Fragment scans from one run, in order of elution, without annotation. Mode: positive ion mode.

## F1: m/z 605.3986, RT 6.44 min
603.3349 <74> 550.1772 <64> 536.1139 <60> 491.0257 <60> 481.2241 <60> 333.9390 <61> 311.1485 <70> 263.1447 <70> 257.7167 <100> 253.2566 <71> 251.1421 <62> 241.1505 <74> 227.0889 <62> 226.9599 <78> 219.0337 <65> 197.0881 <79> 191.0687 <62> 127.1124 <60>

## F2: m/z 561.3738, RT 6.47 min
559.3635 <61> 559.2797 <83> 558.3392 <84> 539.6031 <49> 513.2385 <51> 511.6841 <53> 497.1481 <58> 443.1786 <54> 373.1501 <52> 369.0782 <51> 338.0906 <52> 332.8849 <53> 307.1834 <51> 307.1241 <55> 289.1057 <53> 288.9277 <48> 191.1472 <100> 111.1188 <52>

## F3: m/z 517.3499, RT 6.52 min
507.5038 <87> 491.7712 <75> 459.2390 <71> 453.2492 <83> 443.8117 <71> 423.3161 <78> 368.1346 <70> 363.0808 <73> 344.1670 <70> 329.1229 <100> 321.1773 <76> 306.1101 <75> 271.2091 <73> 251.0853 <71> 224.1472 <83> 155.0513 <89> 108.9642 <94> 108.1079 <83>

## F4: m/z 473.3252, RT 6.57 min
457.0278 <81> 456.2623 <74> 453.3209 <81> 439.6911 <79> 403.1848 <70> 391.2258 <77> 389.1657 <88> 369.9658 <81> 365.1466 <70> 244.1420 <74> 241.0856 <95> 240.0975 <81> 231.1859 <91> 227.1817 <72> 207.1089 <100> 201.1658 <84> 165.1284 <75> 147.1183 <84>

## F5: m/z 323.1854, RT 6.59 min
307.2274 <35> 281.1912 <12> 279.1930 <17> 275.1763 <11> 271.1468 <11> 253.1869 <14> 253.1234 <12> 241.1191 <12> 234.1734 <11> 233.1543 <100> 219.1824 <10> 215.1442 <15> 205.1174 <10> 191.1410 <15> 187.0514 <13> 163.1112 <12> 163.0705 <11> 135.0833 <11>

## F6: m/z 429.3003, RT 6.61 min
427.2490 <89> 385.2331 <94> 383.1588 <73> 368.2035 <62> 347.2201 <78> 322.6666 <69> 281.2281 <65> 268.0457 <75> 226.9510 <100> 219.1388 <69> 218.0980 <73> 203.1072 <64> 185.0968 <66> 169.1264 <82> 133.0870 <65> 123.1165 <62> 108.9788 <61> 65.0903 <67>

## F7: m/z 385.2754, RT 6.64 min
383.1977 <53> 376.8812 <36> 355.1943 <41> 347.2175 <100> 306.0510 <44> 280.9844 <46> 277.9700 <37> 270.3151 <38> 247.1212 <36> 221.0590 <48> 199.0966 <38> 196.1253 <39> 191.1045 <35> 161.1396 <37> 157.0987 <36> 155.0216 <37> 125.0230 <34> 67.9044 <39>

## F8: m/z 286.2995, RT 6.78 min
284.2859 <69> 269.1879 <58> 261.0887 <58> 256.9662 <54> 234.1033 <52> 229.1033 <51> 225.8996 <64> 211.1469 <53> 201.0868 <87> 199.1441 <57> 197.0879 <55> 173.0362 <87> 170.1865 <55> 160.0600 <58> 145.1055 <100> 123.0815 <88> 119.0937 <55> 63.0495 <66>

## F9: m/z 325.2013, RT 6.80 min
323.1983 <100> 323.1466 <14> 308.0631 <15> 286.3087 <16> 284.2834 <14> 277.1905 <14> 250.1242 <14> 240.2641 <16> 239.1087 <16> 235.0605 <18> 234.1552 <25> 233.1574 <35> 221.0944 <18> 218.0420 <15> 215.1432 <16> 215.1014 <14> 181.0840 <15> 107.9651 <14>

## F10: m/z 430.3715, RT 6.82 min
428.2325 <16> 427.2400 <13> 424.0741 <15> 354.8306 <13> 344.6584 <16> 313.3040 <20> 312.2948 <38> 311.2950 <100> 286.1592 <19> 226.9546 <22> 187.1114 <14> 185.1022 <13> 176.1580 <13> 175.1530 <13> 169.0488 <15> 163.1443 <14> 121.0997 <19> 108.9663 <15>

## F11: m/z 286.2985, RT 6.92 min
284.3329 <100> 284.2891 <21> 271.1972 <19> 269.8343 <20> 269.1918 <42> 261.1243 <21> 255.1384 <23> 235.0820 <21> 228.0256 <23> 189.0384 <22> 187.1195 <29> 179.1077 <20> 162.9765 <25> 160.9931 <24> 151.1111 <20> 145.1072 <21> 113.1301 <19> 96.0539 <19>

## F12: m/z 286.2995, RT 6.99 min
284.3309 <100> 284.3038 <25> 278.1858 <18> 276.1344 <12> 274.1342 <14> 270.9176 <12> 264.9170 <12> 261.1212 <11> 239.1151 <12> 233.0602 <14> 189.1243 <14> 187.1441 <12> 161.1321 <12> 135.1268 <13> 135.0797 <18> 115.0149 <12> 109.0308 <12> 99.0457 <11>

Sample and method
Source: Cyanobacteria
MS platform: maXis
Study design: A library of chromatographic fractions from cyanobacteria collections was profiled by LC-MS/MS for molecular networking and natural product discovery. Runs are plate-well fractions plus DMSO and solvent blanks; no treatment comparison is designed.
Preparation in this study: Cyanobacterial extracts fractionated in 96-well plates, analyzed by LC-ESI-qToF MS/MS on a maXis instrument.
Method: LC-ESI-qToF MS/MS, maXis
Study: Cyanobacteria
